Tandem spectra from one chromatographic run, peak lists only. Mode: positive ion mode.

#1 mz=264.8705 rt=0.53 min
33-100%: [120.0810]
8-33%: [103.0539,166.0860]
0-8%: [100.0756,121.0837]

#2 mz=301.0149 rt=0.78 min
33-100%: [185.0812,186.0893,221.0583]
8-33%: [107.0592,108.0683,152.0701,159.1120,167.0557,187.0934,204.0323,219.0415,223.0563]
0-8%: [109.0725,110.0616,168.0545,169.0627,170.0678,177.1009,184.0729,205.0348,206.0286,209.1319,222.0612]

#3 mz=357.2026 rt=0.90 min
33-100%: [146.0585,188.0706]
8-33%: [123.0451,142.0612,144.0804,147.0623,165.0535,185.1622,189.0715,203.0812,205.0954,206.0986]
0-8%: [110.0724,115.0521,116.0712,131.1171,136.0744,138.0874,141.8322,147.0442,152.0711,153.1347,156.0759,160.0763,164.1057,176.0332,178.0715,197.0643,209.1259,211.1066,227.1088,249.0862,256.1302,256.1842,311.1631,313.1915]

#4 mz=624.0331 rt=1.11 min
33-100%: [622.0296]
8-33%: [540.0062]
0-8%: [477.9905]

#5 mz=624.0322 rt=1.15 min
33-100%: [622.0292]
8-33%: [540.0046]
0-8%: [393.9716,477.9873,558.0160]

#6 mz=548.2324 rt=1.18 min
33-100%: [292.1154,310.1277,311.1298]
8-33%: [102.0561,110.0690,122.0615,132.0784,140.1399,148.0611,159.0795,161.0768,166.0859,173.1313,178.0841,200.0652,205.0993,231.1028,235.1378,244.1022,254.9956,264.1216,266.1418,282.1364,286.1993,293.0698,293.1187,304.1190,312.1335,313.1853,325.1942,378.0705,415.2091,441.0807,494.0098,546.2641,546.3152]

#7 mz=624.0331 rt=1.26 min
33-100%: [622.0291]
8-33%: [540.0049]
0-8%: [413.9753,475.9937,477.9883]

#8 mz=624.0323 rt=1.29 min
33-100%: [622.0289]
8-33%: [540.0042]
0-8%: [393.9693,455.9871,475.9916,477.9872,558.0149]

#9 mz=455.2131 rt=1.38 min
33-100%: [195.0758,223.0694]
8-33%: [73.9368,95.0498,116.0723,136.0846,140.0779,142.0879,170.0792,183.1111,187.1101,201.1236,202.0903,214.0861,215.0833,224.0702,229.1222,230.1349,231.0557,232.9935,235.1174,236.1230,245.0390,277.0330,278.1018,294.1408,300.0062,322.1472,329.1345,373.1777,381.2035,383.0842,410.1815,421.1984,436.1698,438.1918]

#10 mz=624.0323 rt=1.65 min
33-100%: [622.0292]
8-33%: [540.0045]
0-8%: [477.9869,558.0148]

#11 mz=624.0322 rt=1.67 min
33-100%: [622.0295]
8-33%: [540.0054]
0-8%: [477.9893,558.0172]

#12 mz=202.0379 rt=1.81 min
33-100%: [123.0444]
8-33%: [105.0339,118.0642,124.0455,160.9902,164.9827,167.0009,178.9986,184.9931,197.0104]
0-8%: [76.8937,109.0662,114.9497,115.0883,118.9716,120.0794,125.0487,136.0518,137.0603,141.0709,143.0682,149.0617,151.0086,156.0832,156.9735,157.0856,160.0240,161.0364,161.9913,171.0957,179.0285,180.0113,185.9873,187.0365,193.0092,194.0826]

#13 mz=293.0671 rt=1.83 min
33-100%: [123.0432,178.9978,188.0685,202.9996,221.0116,239.0231,257.0314]
8-33%: [51.9285,115.9578,116.0676,120.0756,129.1011,136.0739,137.0587,144.0832,146.0579,148.9898,159.0859,160.9928,164.0700,178.0936,189.0690,195.0364,197.0114,200.9876,204.0077,204.9701,208.9843,209.1259,217.0469,222.0152,230.1151,246.1263,248.1463,254.9935,291.0995]

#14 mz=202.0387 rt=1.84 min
33-100%: [123.0441,160.9900,179.0002]
8-33%: [97.0663,100.0738,105.0313,105.0721,114.9518,115.0542,115.0968,119.0481,124.0471,131.0767,132.0571,133.0090,137.0611,140.0811,146.0546,148.9904,149.9982,154.0091,157.0483,160.0291,160.0919,170.0171,175.0052,176.0147,176.1281,177.0197,180.0027,183.0683,184.9931,193.0093,195.0281,197.0122,197.0625]

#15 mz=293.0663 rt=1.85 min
33-100%: [123.0440,146.0605,160.9884,188.0695,221.0118,239.0210,257.0306]
8-33%: [115.9572,120.0811,129.1020,133.0824,136.0748,139.0352,142.0595,144.0799,148.9905,159.0925,160.0850,167.0013,167.0797,170.0769,178.0220,179.0025,181.0503,194.0827,194.9725,197.0094,203.0007,204.0043,204.9693,209.0366,232.0588,236.9854,254.9925,259.1421,261.0269]

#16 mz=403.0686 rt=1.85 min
33-100%: [203.0029,221.0114,239.0215,257.0354]
8-33%: [102.0590,103.1050,112.0487,117.0703,118.0844,127.0617,136.0558,136.0757,140.0154,148.0732,149.0596,170.0612,173.0709,182.0254,197.0141,197.0486,201.0984,204.1513,215.1348,224.9839,225.1181,229.9544,239.0934,246.0471,249.0726,253.1045,287.1721,289.1020,290.1101,297.1107,338.1324,381.4406]

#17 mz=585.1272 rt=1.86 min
33-100%: [221.0107,239.0228,257.0327,403.0676]
8-33%: [147.0807,202.9997,215.1388,216.0889,223.0106,240.0273,275.0426,281.1162,316.3513,321.0531,330.0261,345.9987,372.1190,388.1432,401.0731,404.0710,421.0804,438.1842,460.1433,583.2180]
0-8%: [102.8569,113.0607,143.0681,217.1348,222.0119,248.0260,320.7064,332.1413,360.1989,379.1651,400.1643,489.1657]

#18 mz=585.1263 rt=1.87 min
33-100%: [221.0120,239.0217,257.0319,403.0709,421.0821]
8-33%: [96.0506,120.0822,126.8355,136.0730,164.1133,197.0098,203.0048,222.0139,226.8273,234.0630,238.0913,240.0235,240.9917,253.1517,254.0729,258.0362,269.1107,275.0424,285.0225,314.8753,326.0301,332.0768,401.0297,404.0785,417.1868,422.0850,426.1351,445.2150,496.2318,512.7729,583.2111]

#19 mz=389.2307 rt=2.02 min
33-100%: [205.0459]
8-33%: [118.0693,126.0897,137.0929,156.0732,167.0840,171.0918,205.0772,206.0510,207.0614,261.1116,277.0894,278.1074,285.1243]
0-8%: [110.0737,129.0681,130.0501,132.0747,133.0864,136.0360,146.0844,180.0300,193.0207,202.0378,204.1338,211.0620,216.0947,230.1359,245.1325,253.0995,257.1586,302.1015,307.1691,319.1682,342.1493,354.1582]

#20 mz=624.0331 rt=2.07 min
33-100%: [622.0293]
8-33%: [540.0042]
0-8%: [455.9868,475.9936,477.9884,558.0164]

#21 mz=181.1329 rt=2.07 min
33-100%: [123.0433]
8-33%: [91.0551,97.9697,105.0334,108.0432,136.1113]
0-8%: [77.1100,82.0784,100.9330,103.0570,105.0008,107.0455,110.0366,111.9687,113.9665,115.0585,124.0464,124.0638,132.9793,133.0298,141.9554,149.1031,157.0085,157.0833,157.9689,159.0049,163.0406,167.0703,170.8892]

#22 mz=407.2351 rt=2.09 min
33-100%: [164.1050,212.1271,230.1376,311.0496,323.1967,371.2167]
8-33%: [96.0436,118.0628,120.0806,123.0435,130.0859,136.0747,159.0950,159.1213,167.1035,171.0944,177.0539,182.9658,185.1372,187.0811,191.1062,209.0051,209.0911,220.1009,227.1553,259.1131,269.0360,276.1439,307.0167,317.6819,323.1527,324.1975,341.2350,353.2069,373.2304,397.1455]

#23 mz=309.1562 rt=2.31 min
33-100%: [129.0255,151.0364,225.0754,244.1672,275.0926]
8-33%: [123.0454,124.1153,128.1065,129.0981,136.0390,136.0762,137.0659,139.0773,143.0536,145.0628,147.1148,153.0558,158.0913,167.0916,170.0716,173.0484,175.1196,177.0996,181.0514,197.1268,203.0764,207.0357,210.0918,215.0790,217.0894,221.0115,228.0744,231.0669,239.0181,240.0295,272.1679]

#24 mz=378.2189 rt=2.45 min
33-100%: [112.0750,113.1081,150.0917,171.1471,182.0805,213.1600,216.0882,216.1232,240.0905,246.0990,295.1644]
8-33%: [120.0831,129.1011,131.0932,136.0729,137.1070,144.0844,153.0665,159.1060,168.1045,169.0620,196.0953,197.1288,204.0912,207.1121,217.1037,241.1552,242.1013,258.0966,258.1767,262.1051,278.0829,286.0948,325.1736,335.1663,376.1186]

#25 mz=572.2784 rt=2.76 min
33-100%: [110.0724,156.0761]
8-33%: [120.0806,130.0853,136.0806,139.0638,143.1168,145.0637,147.1121,150.0598,172.0694,185.1306,187.1071,199.1027,214.1081,215.1376,217.1152,227.0995,229.1312,230.0767,266.1119,273.1435,279.0983,283.0622,295.0873,310.1273,311.1770,320.1270,325.0725,338.1828,341.1737,342.1395,511.7563,553.2147,569.2091,570.2368]

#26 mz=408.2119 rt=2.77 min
33-100%: [120.0801,233.1637]
8-33%: [96.0492,110.0701,119.0498,124.1125,129.1009,130.0614,130.1068,136.0770,138.0574,141.1010,147.0777,155.0786,157.0963,165.0533,166.0850,183.1150,200.1380,204.1055,212.1236,213.1257,216.0973,226.1150,230.1418,231.1421,237.0558,251.0993,274.0472,295.1277,320.0446,323.1972,361.1730,390.1364,406.2248,408.2075]

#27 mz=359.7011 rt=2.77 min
33-100%: [163.0392,173.1286,197.1276,215.1391,283.0605]
8-33%: [96.0439,105.0679,120.0789,127.0841,129.0667,129.1024,134.0955,137.0239,143.0564,148.1095,169.1322,170.1157,175.1205,193.1181,201.1210,209.1361,221.1058,228.1328,247.1128,249.0884,258.1422,264.0832,265.0515,273.1283,298.0798,313.1540,314.1462,331.1393,340.1630,357.1825,358.1618]

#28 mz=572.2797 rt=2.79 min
33-100%: [110.0720,145.0605,156.0764,187.1069,189.0809,255.1415]
8-33%: [129.0637,130.0877,155.0775,157.0789,168.0851,176.0676,177.0554,185.1649,199.1077,202.0891,203.1029,215.1379,217.1180,227.1078,228.1338,230.0786,230.1343,244.1316,259.0985,266.1144,297.1182,332.1603,352.1508,352.1786,376.1664,411.4390,507.2068,553.2054,570.2047,572.2822]

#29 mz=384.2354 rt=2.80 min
33-100%: [110.0703,120.0824,155.0847,156.0762,173.1301,199.1052,201.0862,244.1653,341.2188]
8-33%: [102.0546,112.0831,117.0661,127.0507,129.1020,130.0858,131.0472,132.0788,136.0763,138.0652,147.1130,157.1337,169.0941,173.0906,174.1330,215.1407,221.1273,226.1533,228.0932,245.1632,251.1464,270.1203,287.1527,288.1525,295.1963,342.2184,382.1328]

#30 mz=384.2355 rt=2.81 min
33-100%: [110.0707,156.0758,173.0905,173.1281,201.0871,244.1651,341.2162]
8-33%: [120.0803,127.0502,128.1073,129.1024,136.0772,140.0805,144.0763,147.1111,150.0925,157.1335,158.0957,172.0703,173.0343,174.1299,176.0729,176.1055,181.0972,195.1107,196.0761,211.1470,215.1386,223.1561,226.1539,243.1046,245.1687,273.1149,287.1493,366.1374,367.2151]

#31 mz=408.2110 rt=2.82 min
33-100%: [120.0805,129.1011,136.0747,159.0919,233.1644,323.1951]
8-33%: [108.0444,123.0437,126.0555,130.0667,137.0767,138.0535,141.1021,148.0597,151.0856,159.0575,167.0805,170.0589,183.1161,188.0704,190.0470,197.0598,215.1383,216.1365,244.1301,271.1060,274.1127,277.1879,282.0671,333.1426,333.1875,361.1352,365.1544,371.2134,406.1643,406.2025]

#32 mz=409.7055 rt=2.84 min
33-100%: [120.0804,136.0749,159.0892,279.1276]
8-33%: [110.0721,111.0445,132.0783,136.1087,137.0622,137.0784,138.0550,143.1169,156.0652,158.0588,161.1014,164.1074,174.0918,178.0830,201.0871,201.1214,202.1257,203.0396,223.1006,225.1190,237.1292,250.0962,250.1202,251.0993,256.0875,261.1200,270.0931,272.1238,333.1913,342.1310,359.2385,366.1241]

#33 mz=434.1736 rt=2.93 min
33-100%: [129.0996,140.0160,159.0907,165.0542,183.1119,195.0723,215.1369,223.1147,236.1265,252.1443,434.1747]
8-33%: [102.0534,132.0970,136.0740,143.0813,155.1170,173.0919,176.0977,195.1115,203.0791,207.0852,213.1326,215.1110,217.0778,227.0864,235.1215,253.1571,262.0509,265.1226,278.1490,279.2087,297.1268,369.1859,380.1099,392.1766,432.1438]

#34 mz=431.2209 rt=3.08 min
33-100%: [121.1001,149.0950,251.1272,431.2188]
8-33%: [96.0409,116.0691,129.1028,144.1072,148.0587,150.0917,153.0759,159.0891,171.0918,175.0398,190.0832,191.0664,197.1002,201.1239,202.0861,203.1408,207.1097,210.1158,211.0735,217.0836,220.0969,232.0949,234.1220,238.0833,243.1338,252.1299,302.1256,309.1217,350.1372,366.1783,386.1562,416.1310]

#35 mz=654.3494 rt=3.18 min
33-100%: [126.0545,130.0848,138.0541,147.1114,171.1123,199.1048,229.1524,342.1528,355.1906,413.2324,530.8181,572.8238,581.3273,581.8211,582.3174]
8-33%: [110.0683,116.0712,163.0416,173.0884,183.1466,185.0975,200.1099,204.0864,211.1432,213.1216,215.1355,226.1161,230.1436,288.1367,313.1385,320.1596,373.1731,383.2221,468.2768,647.3652,652.2626]

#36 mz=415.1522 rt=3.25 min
33-100%: [110.0721,120.0804,129.1016,136.0759,154.0823,156.0765,171.1523,197.1279,207.1139,213.0199,229.1609,240.1312,240.1560,244.0925,252.0766,302.0685,400.1379,413.1344]
8-33%: [124.0762,139.0465,141.0628,144.0995,167.0135,176.0708,181.0976,187.0603,201.1039,213.0448,216.1013,226.0790,230.1525,231.1163,239.1000,281.0752,325.2085,328.6516]

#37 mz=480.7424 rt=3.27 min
33-100%: [120.0807,129.1019,136.0754,159.0932,170.0576,187.0867,215.1378,230.1299]
8-33%: [127.0437,137.0796,139.0456,152.0693,156.0784,163.0376,165.0517,168.0623,186.1242,187.0952,196.1353,199.0775,199.1105,235.1073,245.1335,262.0916,267.1098,269.1349,270.1667,271.0695,283.1699,287.1697,290.0508,334.1210,381.1571,384.1844,453.2123,478.2385]

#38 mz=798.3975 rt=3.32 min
33-100%: [187.1082,215.1383,230.1133,355.1978,383.1945,466.2294,484.2474,594.2882,612.2954]
8-33%: [129.1028,183.0808,209.0893,212.0996,245.1129,268.1676,298.1403,315.1621,343.1928,355.1649,360.1366,360.1991,384.1984,387.6579,399.1810,416.2018,456.2493,459.1535,467.1486,467.2354,483.2531,485.2411,613.2938,626.2906,796.2357,796.2879,796.3915]

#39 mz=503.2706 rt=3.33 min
33-100%: [120.0803,157.1320,215.1398,223.1472,230.1375,243.1347]
8-33%: [102.0545,110.0716,128.1040,129.1052,130.0509,130.0683,140.0341,145.0964,151.0410,155.0800,155.1185,163.0413,164.1078,183.1089,186.0891,195.0840,197.1288,201.1237,213.1276,216.1372,217.1178,231.1083,248.1447,276.1396,277.1946,281.1333,284.1183,317.1794,325.2169,376.2130]

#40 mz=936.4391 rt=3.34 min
33-100%: [126.0551,159.0924,159.1107,175.1184,187.1087,204.0873,260.1381,288.1497,289.1543,347.2058,863.4048]
8-33%: [132.0804,138.0562,143.0691,160.0949,168.0652,186.0774,188.1099,240.0991,246.1559,270.1409,348.2052,375.1628,428.2232,446.2706,456.2232,504.2262,561.2632,668.3174,672.2914,690.3139,719.3292,761.8607,815.4099,832.4255,862.9072]

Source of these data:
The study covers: Homo sapiens, Rattus norvegicus
Mass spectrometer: maXis
Preparation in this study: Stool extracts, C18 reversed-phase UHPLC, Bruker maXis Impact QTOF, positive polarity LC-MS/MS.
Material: stool
Method: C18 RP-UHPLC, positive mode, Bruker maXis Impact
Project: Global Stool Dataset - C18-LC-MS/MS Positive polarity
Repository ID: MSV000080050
